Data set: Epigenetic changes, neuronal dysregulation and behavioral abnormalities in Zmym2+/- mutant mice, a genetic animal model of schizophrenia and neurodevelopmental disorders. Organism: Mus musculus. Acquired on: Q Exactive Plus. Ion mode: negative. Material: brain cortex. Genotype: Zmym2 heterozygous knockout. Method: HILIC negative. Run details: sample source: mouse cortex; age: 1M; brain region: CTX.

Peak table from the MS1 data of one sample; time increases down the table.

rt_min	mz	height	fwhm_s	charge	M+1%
11.75	172.964	2.1e5	2	-	-
11.76	94.981	1.5e6	3	-	-
11.76	76.970	1.3e6	2	-	-
11.76	73.029	2.1e5	2	-	-
11.76	96.970	1.9e5	4	-	-
11.77	89.024	1.2e6	2	-	-
11.78	156.944	1.4e6	16	-	-
11.78	474.843	2.4e5	76	-	-
11.78	154.941	1.6e5	8	-	-
11.78	73.030	1.8e5	2	-	-
11.79	130.087	1.6e5	24	-	-
11.80	89.024	1.4e6	2	-	-
11.80	198.955	1.6e5	148	-	-
11.81	76.970	1.3e6	3	-	-
11.81	73.029	2.0e5	3	-	-
11.81	94.981	1.4e6	3	-	-
11.82	122.976	3.8e5	5	-	-
11.82	96.970	1.8e5	2	-	-
11.84	76.970	1.4e6	2	-	-
11.84	94.981	1.4e6	3	-	-
11.85	73.029	1.8e5	1	-	-
11.85	136.937	2.6e5	17	-	-
11.86	89.024	1.2e6	3	-	-
11.87	76.970	1.3e6	2	-	-
11.87	96.970	1.7e5	3	-	-
11.88	122.976	4.0e5	1	-	-
11.88	172.966	1.8e5	7	-	-
11.88	154.954	1.3e5	10	-	-
11.89	89.024	1.2e6	2	-	-
11.89	172.950	2.0e5	8	-	-
11.89	94.981	1.4e6	5	-	-
11.90	76.970	1.5e6	4	-	-
11.90	122.976	3.5e5	2	-	-
11.91	73.030	2.3e5	3	-	-
11.92	96.970	1.7e5	3	-	-
11.93	122.976	3.5e5	2	-	-
11.93	172.966	1.9e5	8	-	-
11.95	89.024	1.2e6	3	-	-
11.95	73.030	1.9e5	2	-	-
11.96	96.960	3.7e5	24	-	-
11.96	122.976	3.4e5	2	-	-
11.96	78.959	2.2e5	3	-	-
11.96	172.951	1.9e5	5	-	-
11.96	96.970	1.7e5	2	-	-
11.97	89.024	1.2e6	2	-	-
11.98	154.941	1.5e5	8	-	-
11.99	73.029	1.9e5	6	-	-
12.00	122.976	3.8e5	3	-	-
12.00	78.959	2.2e5	9	-	-
12.00	76.970	1.2e6	4	-	-
12.00	96.970	1.7e5	2	-	-
12.01	89.024	1.3e6	6	-	-
12.02	396.866	4.9e5	131	-	-
12.02	337.899	2.6e5	187	-	-
12.02	172.950	2.2e5	10	-	-
12.02	338.896	1.7e5	98	-	-
12.02	395.870	1.3e5	101	-	-
12.02	286.912	1.2e5	92	-	-
12.03	122.976	3.4e5	2	-	-
12.04	96.970	1.7e5	2	-	-
12.05	122.976	3.2e5	2	-	-
12.06	73.030	2.2e5	3	-	-
12.07	76.970	1.2e6	1	-	-
12.08	94.981	1.4e6	8	-	-
12.08	89.024	9.8e5	1	-	-
12.10	172.951	2.0e5	9	-	-
12.10	140.986	2.6e5	29	-	-
12.11	94.981	1.5e6	1	-	-
12.11	76.970	1.4e6	2	-	-
12.12	89.024	1.0e6	2	-	-
12.13	94.981	1.3e6	2	-	-
12.13	78.959	2.0e5	2	-	-
12.14	96.960	3.2e5	4	-	-
12.14	154.954	1.2e5	9	-	-
12.15	172.964	2.1e5	4	-	-
12.15	78.959	1.6e5	1	-	-
12.16	156.944	1.2e6	3	-	-
12.17	122.976	3.1e5	2	-	-
12.17	154.941	1.4e5	7	-	-
12.19	89.024	1.1e6	4	-	-
12.19	136.991	1.2e5	139	-	-
12.20	76.970	1.1e6	2	-	-
12.20	136.937	2.9e5	33	-	-
12.20	96.960	3.1e5	1	-	-
12.20	172.951	1.9e5	5	-	-
12.21	122.976	3.5e5	4	1	4
12.21	73.030	2.0e5	6	-	-
12.21	130.087	1.6e5	4	1	9
12.21	172.966	2.0e5	25	-	-
12.21	96.970	1.7e5	14	-	-
12.22	534.810	1.3e5	28	-	-
12.24	76.970	1.4e6	1	-	-
12.26	122.976	3.3e5	2	-	-
12.28	89.024	1.2e6	6	-	-
12.28	172.951	1.8e5	7	-	-
12.28	73.030	1.8e5	1	-	-
12.30	94.981	1.3e6	3	-	-
12.30	73.029	2.0e5	2	-	-
12.31	154.954	1.2e5	3	-	-
12.31	628.749	1.5e5	149	-	-
